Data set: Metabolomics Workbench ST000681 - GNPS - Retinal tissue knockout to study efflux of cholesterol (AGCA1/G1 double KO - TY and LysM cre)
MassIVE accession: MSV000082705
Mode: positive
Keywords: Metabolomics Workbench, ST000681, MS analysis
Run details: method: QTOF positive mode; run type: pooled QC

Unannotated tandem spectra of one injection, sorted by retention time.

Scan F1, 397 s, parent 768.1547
184.0736(30);185.0779(4);186.0783(4);579.5302(7);580.5388(6);624.5090(8);
627.5345(63);763.5934(51);764.5980(100);765.5281(5);765.5961(47)

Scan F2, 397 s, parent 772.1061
184.0738(21);579.5325(4);624.5060(4);627.5332(69);760.5820(8);761.5861(11);
763.5889(21);764.5936(49);765.6020(21);768.5803(100)

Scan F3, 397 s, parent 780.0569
385.2746(66);390.2772(25);633.5234(15);774.5439(100)

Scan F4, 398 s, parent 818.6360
184.0741(35);385.2744(20);390.2772(8);633.5225(8);653.5479(5);677.5480(8);
760.5858(100);774.5400(68);794.6051(64)

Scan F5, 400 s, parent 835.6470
86.0979(4);125.0004(9);184.0732(100);184.8567(3);184.9666(3);185.0751(33);
524.3715(4);525.3740(5);832.9401(29)

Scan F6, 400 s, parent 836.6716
125.0004(6);184.0732(100);185.0757(41);186.0775(22);651.5333(11);833.9379(15)

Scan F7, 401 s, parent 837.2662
184.0739(100);185.0768(36);186.0784(21);652.5372(11);834.9388(7)

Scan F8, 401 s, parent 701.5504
279.2708(3);280.2707(3);337.2741(87);338.2777(100);364.2606(47);365.2644(45);
460.2805(4);461.2824(7);559.5087(4);560.5119(43);683.5167(4)

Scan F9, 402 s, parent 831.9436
125.0006(3);184.0743(83);504.3434(3);522.3560(4);773.5067(4);786.6022(100)

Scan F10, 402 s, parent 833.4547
184.0741(36);466.2728(9);492.2917(3);649.5170(20);650.5186(23);773.5104(19);
774.5120(27);786.5994(100);810.6010(23);811.5971(9)

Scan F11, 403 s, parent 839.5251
184.0740(100);185.0774(42);186.0792(38);187.0823(9);651.5312(5);652.5445(11);
653.5442(94);654.5485(79);833.5899(32);834.5983(10)

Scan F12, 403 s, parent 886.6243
184.0736(12);653.5501(8);654.5483(14);786.6044(4);838.6116(95);839.6161(100);
886.6276(32)

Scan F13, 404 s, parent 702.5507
57.0741(3);71.0881(4);337.2699(17);338.2762(10);339.2870(5);365.2568(5);
561.5240(100)

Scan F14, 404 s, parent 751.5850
184.0741(4);203.1806(6);269.2277(5);292.3002(5);361.2751(100);362.2787(71);
364.2614(11);365.2654(6);387.2909(27);388.2942(20);390.2780(66);391.2809(39);
464.3145(3);484.2818(8);485.2822(9);609.5246(22);610.5269(60);733.5325(7)

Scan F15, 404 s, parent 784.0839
184.0735(6);361.2736(24);362.2789(25);387.2902(6);388.2946(7);390.2774(14);
391.2814(12);610.5261(21);751.5478(100)

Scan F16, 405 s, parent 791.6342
184.0739(56);185.0767(12);606.5515(3);651.5341(11);787.6045(100)

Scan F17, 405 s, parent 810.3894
86.0982(4);125.0003(10);184.0729(100);184.8565(9);184.9651(5);185.0648(9);
185.1681(7);506.3582(4);524.3693(11);526.3286(5);627.5320(3);787.6066(6);
808.0160(35)

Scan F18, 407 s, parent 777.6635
184.0741(68);383.2590(6);385.2747(3);387.2904(4);388.2934(5);390.2799(3);
627.5315(17);636.5427(7);719.5717(11);745.6128(13);768.5577(20);774.5994(100)

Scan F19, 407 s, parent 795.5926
651.5358(45);652.5390(26);653.5424(24);654.5430(100)

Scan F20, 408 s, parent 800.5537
652.5375(22);653.5432(17);654.5461(100);795.5648(36)

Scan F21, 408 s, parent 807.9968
651.5335(4);652.5391(18);653.5450(17);654.5425(100);795.5593(35)

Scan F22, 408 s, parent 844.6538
184.0734(24);651.5328(32);652.5379(10);653.5434(10);654.5422(53);679.5612(13);
703.5615(7);762.5897(5);786.6015(100);795.5616(22);808.5803(12);820.5933(58);
844.6496(25)

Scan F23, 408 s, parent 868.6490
184.0737(15);651.5326(5);654.5440(8);727.5641(4);786.6013(36);795.5652(4);
810.6016(100);820.5943(9);844.6456(9);868.6511(23)

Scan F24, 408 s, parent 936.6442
184.0739(19);727.5687(4);786.6002(16);810.6011(100);820.5956(4);844.6486(3);
868.6538(21);936.6476(55)

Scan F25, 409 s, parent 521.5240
252.2677(10);253.2729(12);257.2628(4);264.2688(86);265.2717(100);282.2794(13);
283.2841(9);503.4919(15);503.5128(5)

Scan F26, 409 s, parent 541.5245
252.2640(3);253.2734(7);264.2698(43);265.2720(56);266.2751(4);282.2776(6);
283.2825(10);503.5013(8);521.5117(100);523.5197(11)

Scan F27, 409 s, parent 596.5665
59.0637(28);252.2681(5);253.2687(4);256.2631(3);264.2700(58);265.2726(70);
266.2784(14);267.2832(3);282.2810(9);283.2824(7);284.2911(4);491.4935(3);
503.4988(11);505.5151(4);521.5123(100);523.5229(31);541.5345(5);596.5742(34)

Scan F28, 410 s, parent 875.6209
184.0737(5);651.5341(62);673.5176(24);771.4880(16);774.5455(6);814.5369(100);
875.6213(14)

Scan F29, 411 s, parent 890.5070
367.1944(5);651.5338(100);787.4578(16);792.5464(60);814.5344(20);814.6129(10);
830.4933(58);875.6238(10);879.6533(42)

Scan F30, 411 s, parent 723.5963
124.9986(1);184.0726(26);185.0757(10);186.0780(9);187.0785(2);723.5939(100)

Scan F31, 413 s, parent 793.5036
651.5338(22);652.5358(100)

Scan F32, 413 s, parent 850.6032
184.0730(6);651.5276(15);652.5381(100);792.5524(4);793.5557(13)

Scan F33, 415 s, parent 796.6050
184.0737(5);363.2899(12);364.2617(5);585.5212(4);607.5636(19);653.5474(9);
654.5530(13);655.5547(100);720.5895(24);726.5424(30)

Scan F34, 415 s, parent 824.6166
184.0731(17);677.5499(47);760.5822(19);796.5822(4);818.5981(100);824.6148(32)

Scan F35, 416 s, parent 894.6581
184.0733(14);677.5483(4);753.5807(10);818.5959(12);824.6121(10);836.6058(21);
862.6311(100)

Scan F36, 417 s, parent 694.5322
250.2537(5);262.2537(65);280.2650(10);301.1418(16);528.5204(7);546.5232(100);
579.5337(50);694.5325(13)

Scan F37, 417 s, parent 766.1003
146.9819(3);361.2733(37);378.2749(21);484.2809(3);546.5251(17);565.5189(9);
579.5305(23);597.5174(8);625.5188(6);706.5402(14);707.4963(26);738.5433(100)

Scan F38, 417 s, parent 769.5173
341.3059(15);342.3094(8);627.5340(38);628.5363(100)

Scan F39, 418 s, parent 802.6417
184.0736(14);390.2779(3);413.3049(8);605.5524(6);627.5328(4);628.5386(32);
649.5153(21);734.5751(4);744.5882(73);747.4883(12);769.5549(9);790.5358(100)

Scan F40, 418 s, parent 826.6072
184.0733(23);390.2735(5);413.3058(9);627.5397(8);628.5367(12);649.5157(11);
661.5557(4);744.5903(100);747.4919(6);768.5549(5);769.5635(6);790.5397(57);
802.5993(54);826.6008(21)

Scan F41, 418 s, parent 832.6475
184.0730(28);390.2783(3);413.3024(7);627.5349(18);628.5386(14);649.5160(21);
661.5586(4);744.5893(100);745.5887(8);747.4894(8);768.5542(11);769.5638(3);
773.5090(14);774.5985(68);790.5320(67);790.6282(3);802.5991(56);826.6139(38)

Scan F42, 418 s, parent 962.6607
184.0728(19);627.5358(2);649.5137(5);744.5865(12);745.5979(2);773.5101(5);
774.5935(22);790.5385(8);802.5936(9);826.6158(5);832.5801(62);962.6604(100)

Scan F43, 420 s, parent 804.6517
184.0741(18);285.2428(6);313.2744(44);364.2612(21);392.2928(4);535.5103(15);
622.5865(7);663.5713(5);676.5272(100);746.6035(97)

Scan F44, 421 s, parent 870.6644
184.0732(15);812.6176(76);848.6171(100);870.6675(21)

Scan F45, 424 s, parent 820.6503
184.0738(15);762.5997(100);816.6464(3);820.6427(33)

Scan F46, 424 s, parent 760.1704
184.0738(100);185.0768(11);574.5161(33)

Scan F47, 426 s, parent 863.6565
184.0739(51);185.0763(4);385.2728(10);392.2930(5);579.5367(4);601.5170(7);
725.5093(15);762.5992(35);763.6040(6);776.5519(41);784.5788(100)

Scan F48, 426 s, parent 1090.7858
184.0738(13);385.2750(3);725.5078(2);762.6001(10);763.6045(3);776.5594(14);
784.5800(12);862.6245(37);863.6334(67);1090.7788(100)

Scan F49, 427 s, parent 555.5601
252.2727(4);253.2743(7);254.2763(3);264.2694(37);265.2729(72);266.2764(51);
267.2810(7);282.2801(5);283.2837(9);284.2880(6);518.5231(9);519.5224(5);
535.5323(7);536.5317(100);537.5339(76)

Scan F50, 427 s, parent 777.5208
294.3173(4);295.3207(3);307.3013(6);308.3051(5);385.2749(89);386.2786(100);
392.2937(62);393.2978(55);508.2838(8);509.2876(11);630.5568(7);635.5404(5);
636.5441(64);759.5541(11);771.5789(7);775.0879(5)

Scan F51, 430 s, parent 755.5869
361.2744(9);362.2774(21);363.2805(22);364.2841(10);392.2939(7);393.2966(12);
394.2980(15);395.3004(6);563.5388(100);612.5394(3);613.5529(5);614.5571(44);
704.5566(91)

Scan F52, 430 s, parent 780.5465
614.5508(4);637.5524(8);638.5577(11);639.5632(100);755.5707(17)

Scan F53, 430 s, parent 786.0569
184.0736(43);185.0761(3);637.5527(7);638.5583(10);639.5639(100);780.5820(99)

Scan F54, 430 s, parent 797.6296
184.0743(39);639.5624(28);656.5667(10);780.5820(35);785.6506(28);786.6537(100);
788.6155(43);789.6182(44);790.6266(4)

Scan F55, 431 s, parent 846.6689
184.0740(12);786.6493(3);788.6139(100);846.6682(23)

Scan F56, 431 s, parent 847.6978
184.0739(14);788.6161(36);789.6185(100)

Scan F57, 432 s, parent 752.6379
119.0866(4);129.0568(3);171.1165(3);203.1801(11);269.2274(11);287.2385(3);
294.3165(10);307.3008(13);330.2800(5);361.2736(90);392.2920(100);448.3185(4);
466.3290(9);484.2824(24);611.5380(72);734.5482(15);742.5388(4);750.1604(5)

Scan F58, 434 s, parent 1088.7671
184.0733(8);788.6144(27);838.6332(28);875.7271(1);1088.7653(100)

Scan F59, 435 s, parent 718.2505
184.0740(39);301.1422(3);307.2998(7);561.5414(4);577.5198(20);579.5320(100);
611.5426(66)

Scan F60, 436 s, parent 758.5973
184.0737(56);293.2267(5);293.3026(4);311.2378(6);321.2571(4);339.2659(5);
385.2719(40);413.3057(64);577.5191(23);578.5767(13);579.5333(31);611.5433(26);
617.5598(16);715.5232(5);718.5728(100);723.5327(8);740.6302(39);741.5455(27)

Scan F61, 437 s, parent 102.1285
60.0479(94);60.0840(31);102.1292(100)

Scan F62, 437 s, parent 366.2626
88.1141(100);149.0249(24);301.1407(56);366.2656(6)

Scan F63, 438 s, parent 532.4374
143.0163(10);149.0247(100);167.0353(9);279.1602(6);329.2159(5);391.2875(19);
515.4127(12);532.4421(4)

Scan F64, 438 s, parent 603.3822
143.0164(27);149.0240(100);161.0250(3);167.0367(10);279.1580(14);301.1465(4);
329.2183(22);347.2310(6);366.2544(6);391.2841(56);515.4112(54);532.4261(7);
532.4524(14)

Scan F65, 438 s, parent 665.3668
143.0184(13);149.0235(62);159.0820(12);167.0337(9);215.1439(21);271.2076(12);
279.1133(21);279.1557(19);329.2141(39);335.1800(14);361.0991(13);391.2857(68);
515.4170(81);532.4390(29);567.2590(36);605.3200(83);623.3267(100);665.3656(23)

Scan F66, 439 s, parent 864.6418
184.0743(18);776.6143(7);862.6325(43);864.6453(100)

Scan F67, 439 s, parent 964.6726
184.0741(18);862.6275(14);864.6464(71);964.6782(100)

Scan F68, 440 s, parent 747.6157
184.0745(3);605.5505(46);606.5533(100)

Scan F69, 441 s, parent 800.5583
184.0745(5);655.5669(100);796.5867(42);800.5588(7)

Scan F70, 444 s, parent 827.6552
184.0734(17);632.5661(4);639.5710(6);768.5900(3);773.6035(5);780.5823(12);
802.6315(100);827.6519(39)

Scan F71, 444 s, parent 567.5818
252.2686(3);264.2688(34);265.2723(34);282.2793(5);283.2823(5);519.5328(3);
531.5330(11);549.5424(100)

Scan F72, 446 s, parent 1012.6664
663.5004(2);664.5015(18);679.3668(4);679.4706(32);829.6107(7);953.6066(10);
1012.6794(100)

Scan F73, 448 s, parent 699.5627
59.0633(4);203.1811(10);269.2276(13);287.2389(13);313.2751(100);361.2765(21);
599.5067(20);617.5142(24);634.5403(44);699.5723(12)

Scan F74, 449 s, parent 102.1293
57.0744(2);58.0668(2);60.0474(58);60.0843(26);102.1288(100)
